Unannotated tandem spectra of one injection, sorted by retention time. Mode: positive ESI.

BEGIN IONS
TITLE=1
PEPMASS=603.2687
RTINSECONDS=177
227.0586 14
245.0696 35
246.0738 4
263.0797 35
264.0820 4
415.1631 100
416.1679 20
433.1754 5
END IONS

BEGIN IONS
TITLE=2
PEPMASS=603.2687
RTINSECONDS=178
209.0496 7
227.0585 14
245.0692 26
263.0800 41
415.1651 100
416.1674 19
433.1716 5
END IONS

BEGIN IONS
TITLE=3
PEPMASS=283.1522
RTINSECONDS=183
83.0806 5
97.0611 5
118.0433 4
123.0779 4
127.1123 8
133.0699 7
133.0981 4
135.0659 4
139.0813 5
147.8891 4
150.0548 4
155.1125 9
163.1116 6
187.0372 4
192.0623 6
218.2508 5
221.0642 5
235.0757 5
247.1316 4
258.9236 10
281.1713 8
283.1515 100
END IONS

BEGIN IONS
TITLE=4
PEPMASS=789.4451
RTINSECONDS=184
133.0637 4
297.1489 3
315.1579 8
316.1709 4
330.8479 3
345.7049 3
380.1837 3
445.1893 3
452.2058 3
481.1898 3
496.1838 4
496.6845 3
499.1860 3
502.0843 3
515.2072 2
551.2504 3
736.5969 3
769.4742 4
785.3153 3
785.4686 3
786.5165 3
789.4460 100
END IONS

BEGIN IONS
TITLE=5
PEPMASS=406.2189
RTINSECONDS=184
80.0584 5
89.0618 10
106.0378 5
107.0480 5
124.0804 5
133.0849 8
161.0645 6
177.1140 8
185.0807 5
222.0869 5
225.1018 5
235.0912 5
247.0619 5
257.0972 8
258.0627 5
267.0941 5
304.7623 5
323.1051 5
395.1403 6
395.2292 6
403.7161 10
406.2151 100
END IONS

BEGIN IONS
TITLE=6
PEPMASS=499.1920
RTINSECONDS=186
107.0528 7
195.0659 9
215.0201 7
215.0650 6
225.0245 6
227.1251 7
247.0865 8
259.0793 7
281.1502 9
285.0565 9
289.0986 8
305.0313 7
305.1834 8
306.0331 7
383.1723 7
433.2927 7
487.1728 9
496.1870 11
496.2149 13
496.6968 7
497.2545 15
499.1939 100
END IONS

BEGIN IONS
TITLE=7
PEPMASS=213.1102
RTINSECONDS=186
105.0335 32
106.0380 22
149.0600 35
150.0630 100
213.1098 43
END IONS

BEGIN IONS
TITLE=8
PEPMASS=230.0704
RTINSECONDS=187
105.0335 47
106.0365 7
145.0167 2
149.0585 14
150.0623 11
160.9916 5
163.0276 6
179.0013 12
181.0380 4
197.0130 22
207.0513 7
215.0226 33
216.0252 2
225.0642 6
230.0703 100
END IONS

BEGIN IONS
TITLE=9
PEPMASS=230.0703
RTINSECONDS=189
95.0479 3
105.0333 52
106.0399 2
145.0173 3
149.0606 15
150.0632 10
160.9862 4
163.0274 6
179.0015 9
181.0392 6
197.0117 21
207.0541 5
212.1001 3
215.0230 27
216.0232 2
225.0647 6
230.0708 100
END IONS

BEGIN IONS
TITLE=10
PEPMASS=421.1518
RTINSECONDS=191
89.0604 4
101.0558 5
105.0311 8
149.0593 50
151.0633 5
152.9949 4
191.0759 5
197.0091 4
211.0963 49
212.1049 4
218.0997 4
229.0718 24
233.0777 8
247.0845 64
314.1009 6
318.1194 6
371.1230 5
401.2447 6
402.1759 4
406.1947 4
419.1947 6
421.1508 100
END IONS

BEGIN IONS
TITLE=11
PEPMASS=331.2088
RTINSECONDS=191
105.0344 5
149.0595 100
150.0659 5
167.0701 5
229.0755 4
230.0722 11
233.0783 5
252.0764 5
329.1909 11
331.2082 94
END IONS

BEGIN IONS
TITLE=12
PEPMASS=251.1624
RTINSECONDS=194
110.0591 5
127.0714 7
135.1175 6
139.0726 5
146.1038 5
147.1200 10
157.1000 7
163.1125 5
171.0919 6
179.0006 7
180.0235 5
187.1472 4
191.0448 4
191.0751 5
201.0033 4
205.0500 4
206.0950 6
207.1031 7
214.1371 5
215.1471 6
247.0838 12
251.1613 100
END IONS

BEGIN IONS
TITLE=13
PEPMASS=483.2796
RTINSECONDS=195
89.0581 100
107.0691 11
124.0810 11
133.0847 70
144.0773 39
166.0683 7
166.0897 38
177.1130 41
178.1157 11
179.1168 7
188.1014 23
197.0163 7
199.1272 27
210.0970 7
210.1204 14
221.1422 43
243.1518 9
277.1080 10
283.1731 12
327.0410 7
447.9248 7
472.2866 7
END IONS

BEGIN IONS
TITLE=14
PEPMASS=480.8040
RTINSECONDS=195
80.0513 19
89.0593 100
95.0507 12
102.0667 27
117.0874 11
133.0858 84
144.0776 41
155.0996 31
166.0886 13
177.1117 78
188.0876 17
199.1223 46
210.1164 42
215.0267 15
221.1384 55
239.0012 12
243.1546 32
250.1561 14
254.1461 26
265.1552 11
376.0471 12
479.2572 33
END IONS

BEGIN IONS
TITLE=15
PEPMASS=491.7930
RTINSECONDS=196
86.0656 53
89.0584 78
104.1097 53
116.0725 63
123.0492 65
167.1045 73
232.1227 62
233.0707 90
249.1457 67
252.1655 53
271.0751 70
287.1648 67
303.0276 53
329.1021 57
337.0987 57
343.1935 53
387.1266 63
477.2448 55
480.7931 70
483.2771 100
483.8046 82
489.8303 55
END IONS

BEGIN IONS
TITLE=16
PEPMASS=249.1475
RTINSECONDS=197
91.0853 10
99.0771 8
141.0080 5
147.1176 9
151.0082 9
165.1129 8
177.1617 6
197.0112 6
198.0630 7
207.0195 6
208.1424 7
209.0700 14
210.0283 6
212.0690 7
220.0915 6
228.0483 7
233.1466 7
249.1454 100
END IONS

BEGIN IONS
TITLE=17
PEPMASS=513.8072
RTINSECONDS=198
89.0595 100
90.0626 17
133.0873 94
134.0898 32
135.1155 15
177.1125 25
188.1012 26
210.1127 19
221.1385 17
232.1292 39
254.1480 24
277.1073 15
298.1746 20
303.1176 17
309.2026 13
494.3096 24
502.8138 29
503.3164 33
505.2484 20
505.2914 39
505.7904 17
511.3292 23
END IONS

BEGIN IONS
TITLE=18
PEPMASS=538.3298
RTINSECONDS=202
87.0453 11
89.0588 100
93.0603 11
102.0708 11
111.0738 17
124.0805 34
133.0858 91
134.0891 13
146.0948 15
155.0954 14
177.1104 99
181.0494 19
199.1276 17
221.1388 33
233.0789 42
243.1577 14
265.1680 22
327.1988 12
337.1088 16
425.1327 18
518.1944 13
535.2949 16
END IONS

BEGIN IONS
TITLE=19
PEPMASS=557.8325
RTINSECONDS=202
89.0591 100
131.0716 28
133.0855 89
177.1116 54
188.1033 31
221.1378 57
222.1409 27
232.1258 38
233.0741 29
259.0850 30
265.1635 18
277.0999 24
349.1662 27
540.5062 20
546.8339 49
547.3472 24
549.3196 63
549.8188 71
550.3137 30
555.3040 19
555.3613 21
555.8547 30
END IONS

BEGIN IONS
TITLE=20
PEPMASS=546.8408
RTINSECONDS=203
89.0600 20
133.0851 12
177.1110 6
233.0754 10
233.1165 4
243.1506 5
337.1053 100
338.1102 11
339.1100 5
END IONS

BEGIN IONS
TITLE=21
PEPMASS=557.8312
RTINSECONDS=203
89.0584 74
133.0863 59
155.1025 100
162.0732 41
166.0929 74
175.0977 35
183.0915 37
222.9903 39
233.0865 59
258.0587 47
272.0597 61
279.1018 40
337.1094 52
350.2036 48
363.0958 37
397.6803 45
408.2474 46
413.2244 40
547.3363 37
549.3366 85
550.8245 38
555.2184 48
END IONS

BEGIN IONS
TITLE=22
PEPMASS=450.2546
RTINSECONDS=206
83.0477 19
125.0953 26
158.9808 17
178.9969 16
193.0770 16
198.1073 18
209.0778 22
210.0782 16
215.0235 26
233.0845 16
275.1176 17
291.1151 17
317.1173 24
327.1364 16
350.9987 17
360.1007 18
370.8376 19
430.2459 23
430.3227 100
431.3277 34
432.3339 23
448.3412 35
END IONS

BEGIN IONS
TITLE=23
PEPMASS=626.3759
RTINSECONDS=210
89.0581 45
133.0861 58
134.0904 12
149.0600 12
175.0994 13
177.1147 16
221.1356 39
232.1351 10
243.1517 19
265.1644 12
283.1725 12
301.1531 16
309.1664 18
309.2026 10
337.0939 17
343.1718 19
344.1721 34
345.1723 11
415.2518 11
468.2485 100
593.3323 52
594.3384 28
END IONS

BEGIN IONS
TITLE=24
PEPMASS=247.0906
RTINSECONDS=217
86.0592 6
116.0573 6
128.0800 4
133.0685 4
135.0533 7
143.0853 6
158.0846 6
187.1205 5
190.0433 7
197.0088 4
204.0697 6
204.1047 4
205.0255 5
215.0131 5
216.0298 5
219.0669 4
227.0467 8
229.1387 6
235.0296 8
245.0807 5
247.0909 100
END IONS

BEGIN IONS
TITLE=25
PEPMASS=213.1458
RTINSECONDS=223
85.0636 11
105.0326 9
106.0346 26
111.0573 9
131.9341 7
133.0853 18
134.1047 10
136.1198 12
137.0962 14
143.9994 8
150.0631 64
153.0862 7
154.1423 7
169.9381 8
171.0714 8
173.0811 11
176.1521 13
183.0715 8
189.0099 8
189.9549 12
194.1665 10
213.1494 100
END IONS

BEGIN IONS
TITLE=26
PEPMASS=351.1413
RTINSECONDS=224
97.0671 11
149.0581 18
170.9985 13
173.0966 12
196.9963 13
231.7992 15
240.0999 12
255.0385 14
275.1296 20
277.2289 20
283.0272 11
289.1440 19
295.0976 18
297.1416 17
298.9438 14
307.1127 14
324.1211 11
333.0994 12
333.2042 39
334.2090 14
349.1957 75
351.1462 100
END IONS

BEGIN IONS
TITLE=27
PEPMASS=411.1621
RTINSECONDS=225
95.0503 7
101.0488 8
135.0707 8
141.0693 7
147.0448 6
181.1190 10
183.1077 8
196.9712 8
211.1311 7
231.0995 6
233.1157 6
251.1629 9
267.1342 7
288.2020 6
291.1064 6
352.1443 12
373.2253 6
393.2766 8
409.0954 8
409.2182 11
409.2593 14
411.1652 100
END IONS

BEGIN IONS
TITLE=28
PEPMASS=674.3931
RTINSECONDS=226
86.0947 6
163.0726 14
238.8797 6
257.1223 14
276.1596 7
291.1718 10
335.2245 6
337.1041 14
343.1563 6
344.1112 6
365.1347 35
379.1623 6
392.7897 6
397.1515 8
423.2220 11
424.2180 34
425.2248 6
426.2302 6
549.3090 20
550.3015 8
609.0884 7
674.3901 100
END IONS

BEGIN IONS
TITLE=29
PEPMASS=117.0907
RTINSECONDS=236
88.0770 100
END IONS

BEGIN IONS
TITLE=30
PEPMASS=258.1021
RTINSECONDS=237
105.0335 16
106.0366 4
117.0861 3
118.0921 2
145.0711 2
154.0740 2
160.9916 9
163.0746 23
164.0809 16
166.0568 3
179.0014 15
189.0430 2
191.0628 3
197.0117 28
197.0836 26
198.0162 2
206.0881 15
209.0694 5
215.0233 38
216.0245 2
249.0998 2
258.1014 100
END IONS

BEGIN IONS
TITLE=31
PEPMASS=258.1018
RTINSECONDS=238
105.0332 20
117.0900 6
118.0948 2
124.0515 2
145.0701 3
160.9910 8
163.0750 16
164.0794 15
177.0674 2
179.0008 18
191.0574 4
197.0125 27
197.0837 19
198.0132 3
206.0892 12
209.0662 6
215.0231 34
216.0274 5
218.0741 2
233.0350 5
240.1331 5
258.1008 100
END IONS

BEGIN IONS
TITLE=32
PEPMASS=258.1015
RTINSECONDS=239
105.0341 16
106.0368 3
117.0904 4
145.0715 5
154.0730 5
160.9940 8
163.0750 15
164.0784 10
165.0822 4
166.0599 2
177.0687 2
179.0010 16
191.0597 2
197.0127 26
197.0844 23
206.0892 16
209.0662 9
215.0234 36
233.0315 4
239.1255 3
240.1305 5
258.1020 100
END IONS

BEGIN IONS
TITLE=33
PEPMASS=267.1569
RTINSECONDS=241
100.9959 11
105.0298 5
107.0865 6
141.0463 8
168.9973 8
183.1020 12
193.1200 9
197.0068 7
203.1065 10
207.1395 5
213.1081 5
214.7658 9
231.1051 7
233.1185 7
244.0637 6
245.0492 6
245.0651 7
245.0971 7
251.1680 9
258.0983 9
265.1333 6
267.1557 100
END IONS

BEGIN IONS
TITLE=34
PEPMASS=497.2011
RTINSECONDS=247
259.0938 100
260.0958 19
261.1103 85
262.1140 8
437.1835 7
497.2002 34
END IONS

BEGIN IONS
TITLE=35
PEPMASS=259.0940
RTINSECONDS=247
105.0358 1
259.0937 100
END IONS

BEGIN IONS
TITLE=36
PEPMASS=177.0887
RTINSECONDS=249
79.0453 12
91.0545 7
112.9888 12
140.9747 8
146.0139 7
152.9474 6
158.9594 9
165.0718 10
166.8472 6
172.9500 7
177.0900 100
END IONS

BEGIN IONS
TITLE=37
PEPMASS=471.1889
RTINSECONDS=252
131.0872 8
173.1012 8
192.0073 7
225.1160 8
233.0795 39
234.0865 8
245.0704 24
245.1389 9
251.1181 11
261.1082 100
262.1140 13
263.0786 18
277.1082 8
283.0928 9
294.1796 10
296.0956 9
301.0984 29
319.1170 16
353.0504 7
380.1476 7
455.2274 8
471.1943 78
END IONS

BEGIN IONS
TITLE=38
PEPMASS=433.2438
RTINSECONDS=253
83.0838 11
125.0939 26
167.1165 10
171.1025 20
183.1009 10
189.1101 43
227.1236 100
228.1343 13
233.0815 9
245.0438 9
245.1378 89
246.1450 17
246.9944 9
276.0834 10
276.1631 9
291.8598 9
308.1268 9
355.1854 9
397.2323 38
415.2255 88
416.2329 16
431.2019 15
END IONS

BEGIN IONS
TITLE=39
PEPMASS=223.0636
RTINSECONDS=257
105.0328 20
107.0858 16
109.1030 13
119.0854 15
131.0849 11
136.9334 13
154.9429 11
160.0585 20
169.0246 25
186.0245 14
190.9993 11
194.2012 25
195.0695 14
201.9336 20
202.1004 11
203.0880 14
207.0380 16
207.1398 16
209.0101 43
215.0273 16
215.0716 21
223.0646 100
END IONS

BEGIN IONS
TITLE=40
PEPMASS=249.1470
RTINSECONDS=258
95.0505 7
97.9684 6
105.0344 12
105.0711 8
120.9809 11
123.0426 11
139.1155 6
141.1076 7
147.1192 9
151.0084 7
173.0689 9
191.0891 6
191.1102 7
192.0513 9
208.0076 11
212.0948 7
212.1797 9
219.0632 7
220.0845 7
223.0637 6
247.1317 10
249.1466 100
END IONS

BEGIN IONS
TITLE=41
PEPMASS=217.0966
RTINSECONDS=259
83.0878 4
105.0318 5
111.1168 4
115.0513 3
137.0440 7
141.0047 4
155.9786 5
163.0755 4
165.0102 3
177.0913 3
179.0024 4
179.0498 3
180.1118 5
182.0550 3
185.0994 3
186.1150 5
189.0010 3
195.0486 5
196.9927 4
197.0131 9
215.0214 17
217.1002 100
END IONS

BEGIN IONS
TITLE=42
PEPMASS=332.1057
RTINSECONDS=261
105.0349 7
106.0388 5
140.0146 17
149.0598 100
150.0578 5
177.0281 14
195.0382 4
197.0110 4
294.2052 5
332.1069 57
END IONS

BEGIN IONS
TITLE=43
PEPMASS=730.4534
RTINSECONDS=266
79.0541 5
157.0717 5
163.0757 7
184.0705 5
195.1260 5
199.1206 7
210.0878 4
244.0761 7
255.1187 5
265.1182 4
313.1901 11
313.2155 6
331.1949 5
419.1368 7
438.2832 6
479.2766 13
480.2780 16
481.2687 6
573.1082 5
605.3657 33
719.6019 5
730.4543 100
END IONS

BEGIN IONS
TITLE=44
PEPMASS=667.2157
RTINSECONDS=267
337.1048 49
338.1078 10
353.1004 100
354.1036 18
END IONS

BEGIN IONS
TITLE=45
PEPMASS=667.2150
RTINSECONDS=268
337.1041 54
338.1087 20
353.0999 100
354.1041 19
END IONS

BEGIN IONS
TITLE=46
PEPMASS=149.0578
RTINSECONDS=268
77.0394 3
95.0472 1
105.0329 14
122.0171 2
149.0603 100
END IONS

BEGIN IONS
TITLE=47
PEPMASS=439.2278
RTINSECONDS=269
83.0479 7
85.0272 5
128.0698 5
145.0154 7
201.1232 5
209.1173 5
215.1837 5
232.1311 6
233.0441 8
233.0831 6
239.0601 6
251.1009 5
257.1884 5
261.1153 5
267.1176 7
344.9964 5
387.1648 5
401.1129 5
403.1153 5
437.1811 5
437.2809 13
439.2311 100
END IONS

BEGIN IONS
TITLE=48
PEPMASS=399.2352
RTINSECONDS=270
97.1027 16
99.0452 20
109.0981 19
109.1408 17
125.0971 26
134.0778 9
142.9458 9
149.0546 12
175.1527 12
193.1522 9
195.0457 12
195.0974 9
197.0059 9
211.1342 17
213.1379 10
227.1283 46
245.1465 11
298.1132 10
310.1128 9
348.7245 15
349.1605 10
399.2361 100
END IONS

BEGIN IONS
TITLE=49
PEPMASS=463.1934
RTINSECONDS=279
122.1045 3
158.0997 3
167.1137 3
177.1506 2
199.0717 3
215.1257 3
233.0663 4
242.1629 3
243.0691 4
267.0461 3
275.0991 3
288.1959 3
293.0728 4
293.1803 4
297.0272 3
347.1083 12
362.8701 3
385.0671 3
413.6733 3
461.2158 7
461.3073 5
463.1952 100
END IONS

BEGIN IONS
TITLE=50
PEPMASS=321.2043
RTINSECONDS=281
93.0710 6
102.0644 7
123.0789 6
136.9923 6
163.0117 10
181.0614 6
185.0968 6
187.8587 8
195.1366 6
197.0121 7
213.0878 6
225.1190 6
227.0215 6
235.0259 6
237.1108 8
237.1540 6
265.0953 7
284.1746 6
313.1494 6
319.1596 11
319.1892 26
321.2022 100
END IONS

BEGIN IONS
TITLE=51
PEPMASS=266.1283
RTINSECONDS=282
89.0225 45
126.0026 12
130.9991 12
140.0055 34
149.0070 14
154.0029 45
163.0060 53
163.0709 12
168.0414 14
182.0317 97
190.9880 19
191.0391 25
201.0439 29
209.0011 13
210.0673 100
210.7772 14
211.0627 13
219.0549 74
237.0659 50
238.0939 34
247.0493 15
266.1250 20
END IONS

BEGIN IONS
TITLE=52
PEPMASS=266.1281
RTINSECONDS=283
126.0069 23
135.0266 23
139.9787 15
140.0044 21
145.0856 14
147.0044 17
154.0041 100
163.0080 81
173.0791 19
173.0941 15
182.0342 94
182.2020 17
191.0413 52
196.0582 20
210.0640 96
219.0706 48
237.0652 40
238.0692 17
238.0996 27
247.0520 16
247.1563 17
266.1302 33
END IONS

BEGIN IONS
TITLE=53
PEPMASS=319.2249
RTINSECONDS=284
84.0824 6
124.0882 6
167.1059 8
193.0975 5
197.0087 7
203.0915 6
211.1406 10
219.7552 8
223.0311 7
223.0928 11
233.0543 6
237.0629 5
243.0754 11
248.1429 8
253.1917 6
273.0580 8
277.1416 6
302.1543 15
315.2902 8
317.1743 13
317.2104 6
319.2245 100
END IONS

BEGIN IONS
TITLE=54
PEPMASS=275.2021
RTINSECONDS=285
80.9533 42
81.0692 45
83.0854 38
93.0684 89
111.0670 37
117.9954 36
128.9899 42
133.1034 37
135.1201 42
147.1163 88
153.0941 45
154.9417 41
179.0998 38
190.0942 43
206.1082 37
211.2060 41
215.1221 83
224.1295 79
235.1438 100
253.1297 37
255.1066 42
266.1010 46
END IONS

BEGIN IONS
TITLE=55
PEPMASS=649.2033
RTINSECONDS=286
335.0901 14
335.2156 6
336.0865 5
337.1042 100
338.1093 16
END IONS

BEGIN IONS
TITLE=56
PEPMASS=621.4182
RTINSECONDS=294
86.0961 2
109.0970 2
161.0168 2
203.0813 2
240.0790 3
257.1550 2
273.0264 2
273.1357 2
285.1003 2
286.1621 2
307.1001 3
308.1013 3
337.1025 7
397.2281 2
397.3017 2
412.8070 2
413.2441 2
438.7017 2
530.2394 2
606.0005 2
619.3797 10
621.4199 100
END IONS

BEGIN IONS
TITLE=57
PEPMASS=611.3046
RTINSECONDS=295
97.0819 11
163.0775 13
167.1104 11
168.1108 11
201.1608 10
215.1082 11
227.1231 10
245.1553 11
267.1587 16
307.1689 10
309.1566 10
337.1095 11
365.1364 28
373.2065 11
375.0276 19
399.0212 10
423.1521 12
423.1987 22
465.2491 11
595.5018 11
609.3488 20
611.3100 100
END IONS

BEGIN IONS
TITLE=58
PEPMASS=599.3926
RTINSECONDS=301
99.0331 9
119.0889 16
135.1195 12
163.1102 11
187.1521 10
209.1480 9
226.0054 10
233.2022 13
261.1131 22
265.0859 10
345.0624 11
365.1347 31
409.2169 10
415.2455 11
422.2630 9
429.1232 12
437.3375 10
446.0727 9
480.0652 10
596.3556 26
597.3251 100
599.3983 25
END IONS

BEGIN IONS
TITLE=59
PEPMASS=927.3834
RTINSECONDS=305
181.1021 4
193.1043 5
211.1106 5
247.1486 6
247.9363 4
305.1971 4
365.2074 6
387.1952 5
447.2150 5
567.2596 7
585.2632 6
627.2803 9
678.9727 4
688.2992 4
747.3154 5
789.9796 5
807.3250 5
867.3724 18
868.3737 6
923.0090 21
924.0191 7
927.3842 100
END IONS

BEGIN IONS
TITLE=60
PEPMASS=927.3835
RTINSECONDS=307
117.0684 3
141.0682 2
179.0848 4
205.1009 4
247.0861 2
247.1457 3
305.1896 4
365.2076 4
532.6646 2
611.3145 2
687.2886 2
747.3079 5
790.9924 3
807.3350 9
808.3416 4
867.3604 23
868.3840 5
869.3721 5
923.0139 14
923.4042 3
924.0082 5
927.3820 100
END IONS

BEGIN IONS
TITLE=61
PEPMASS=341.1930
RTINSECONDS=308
105.0334 22
139.1136 8
151.1137 4
163.0757 100
167.0690 8
221.1215 4
257.1065 6
263.1139 5
275.2001 4
280.1746 7
289.2164 4
293.1846 4
299.1614 5
305.1583 6
318.9010 5
320.0231 5
339.1070 23
339.1933 5
341.1951 92
END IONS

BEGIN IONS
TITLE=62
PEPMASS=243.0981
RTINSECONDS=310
85.1018 57
93.0714 47
95.0822 95
113.9897 100
129.0680 80
131.0882 62
189.1669 70
192.0852 55
199.1303 62
201.0021 72
207.1794 62
225.1887 53
END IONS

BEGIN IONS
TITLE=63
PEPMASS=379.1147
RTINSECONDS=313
123.1146 4
143.1083 3
149.0574 12
150.1375 4
151.0794 4
152.0612 4
153.0537 3
161.1381 4
165.0238 3
169.0732 3
207.1414 4
215.1740 5
217.1564 5
221.2265 4
243.0905 3
251.1308 6
257.0742 12
290.1693 6
311.1215 4
341.2451 4
377.2093 4
379.1111 100
END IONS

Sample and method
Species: Homo sapiens
Instrument: maXis
Study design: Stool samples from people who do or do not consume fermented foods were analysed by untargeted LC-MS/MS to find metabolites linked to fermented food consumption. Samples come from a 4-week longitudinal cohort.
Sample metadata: material: feces
Dataset: Danone fermentation study
